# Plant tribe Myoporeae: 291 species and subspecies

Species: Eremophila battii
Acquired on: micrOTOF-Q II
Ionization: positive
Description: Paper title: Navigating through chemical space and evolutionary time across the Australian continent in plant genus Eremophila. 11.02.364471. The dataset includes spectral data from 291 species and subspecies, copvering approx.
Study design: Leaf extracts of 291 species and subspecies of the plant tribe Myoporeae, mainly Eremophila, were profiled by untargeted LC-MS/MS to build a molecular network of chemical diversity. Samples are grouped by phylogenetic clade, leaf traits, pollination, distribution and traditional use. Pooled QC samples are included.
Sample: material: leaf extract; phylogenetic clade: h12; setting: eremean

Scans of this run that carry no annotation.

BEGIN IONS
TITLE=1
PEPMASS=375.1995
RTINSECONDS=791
83.0489 100
83.0909 33
95.0494 80
171.1439 36
175.0851 34
177.1207 29
201.1288 64
209.1234 45
219.1297 30
229.1588 33
237.1680 33
247.1202 38
292.2036 35
293.1871 30
297.1957 32
302.1870 82
303.1897 35
315.1891 31
END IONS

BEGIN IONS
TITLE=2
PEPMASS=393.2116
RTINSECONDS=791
65.0349 7
95.0507 10
113.0937 7
133.0992 12
191.1400 18
201.1226 15
212.1012 6
219.1357 15
237.1413 5
251.1632 7
255.1608 5
257.1685 5
259.2118 5
297.1730 8
315.2025 8
376.2588 100
377.2590 23
378.2513 6
END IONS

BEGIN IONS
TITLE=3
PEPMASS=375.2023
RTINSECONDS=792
67.0514 18
83.0480 39
95.0502 100
133.1035 17
137.0929 17
173.1278 17
175.1417 18
191.1435 25
201.1288 45
209.1337 35
242.2007 17
269.1959 17
293.1798 29
297.1883 22
302.1857 27
315.1951 36
333.2006 17
358.2440 21
END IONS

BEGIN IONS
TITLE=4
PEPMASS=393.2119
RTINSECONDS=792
95.0468 23
119.0812 5
133.0994 11
141.0564 5
173.1323 6
175.1529 16
191.1426 26
192.1471 8
201.1263 22
201.8922 5
209.1257 10
219.1395 16
220.1450 5
255.1601 12
293.1842 6
297.1730 20
376.2582 100
377.2662 26
END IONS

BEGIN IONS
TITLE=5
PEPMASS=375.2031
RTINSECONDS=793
67.0524 21
83.0483 76
84.0515 10
95.0491 100
113.0983 10
135.0887 9
175.1441 13
177.1251 14
191.1414 22
192.1451 12
193.1589 8
201.1246 35
202.1264 14
209.1264 9
297.1794 9
302.1887 9
315.1993 33
375.2036 13
END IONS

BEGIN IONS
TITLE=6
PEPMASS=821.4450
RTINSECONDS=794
113.0973 29
175.1481 10
201.1270 22
203.1439 13
237.1461 7
297.1730 63
298.1792 8
309.1714 21
310.1706 7
315.1885 33
316.1977 8
323.1852 11
333.2039 29
357.2039 21
375.2152 100
376.2267 25
393.2283 60
394.2389 17
END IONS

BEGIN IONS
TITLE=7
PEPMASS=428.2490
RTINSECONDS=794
95.0496 56
95.0876 24
113.0957 62
165.0546 37
175.1472 29
181.0861 29
191.1426 51
201.1252 100
203.0719 40
215.0674 19
219.1012 22
219.1384 52
237.1488 38
269.1850 19
297.1775 52
315.1976 26
333.2069 25
375.2162 34
END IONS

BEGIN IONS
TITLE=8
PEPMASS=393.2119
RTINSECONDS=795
67.0529 13
83.0489 14
95.0482 53
119.0866 29
133.0993 56
173.1332 19
175.1485 36
176.1465 14
191.1429 88
192.1447 23
201.1270 74
209.1554 21
219.1400 75
251.1687 14
255.1718 13
297.1693 78
376.2551 100
377.2696 23
END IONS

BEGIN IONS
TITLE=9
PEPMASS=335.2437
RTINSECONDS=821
69.0691 32
81.0674 29
91.0513 19
95.0827 24
105.0734 16
107.0845 16
109.1017 23
133.1018 65
135.1141 22
145.0987 32
147.1157 100
149.1319 13
159.1186 28
161.1308 15
163.1435 17
173.1318 35
175.1462 15
275.2294 19
END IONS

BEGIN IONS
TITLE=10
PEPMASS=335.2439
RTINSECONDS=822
69.0692 38
81.0695 23
95.0854 22
105.0696 21
107.0850 14
109.1002 22
119.0855 22
121.1012 16
133.1010 67
135.1164 12
145.0993 21
147.1171 100
148.1212 15
149.1317 13
159.1169 18
173.1337 18
201.1642 11
275.2415 13
END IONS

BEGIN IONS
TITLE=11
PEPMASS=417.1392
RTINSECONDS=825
71.0837 74
81.0689 7
99.0806 51
137.0604 8
138.0503 6
149.0241 7
153.0188 100
154.0234 11
167.0289 10
195.0321 22
245.0781 17
246.0889 7
273.0746 73
274.0744 8
301.0717 54
302.0752 7
319.0778 16
320.0890 7
END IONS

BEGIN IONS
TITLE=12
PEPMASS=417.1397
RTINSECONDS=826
71.0854 50
81.0682 7
99.0803 52
100.0827 5
137.0601 7
149.0299 5
153.0189 100
154.0191 11
161.0226 4
195.0295 13
217.0484 3
245.0813 11
273.0772 54
274.0793 12
301.0689 31
302.0716 10
319.0772 14
320.0917 5
END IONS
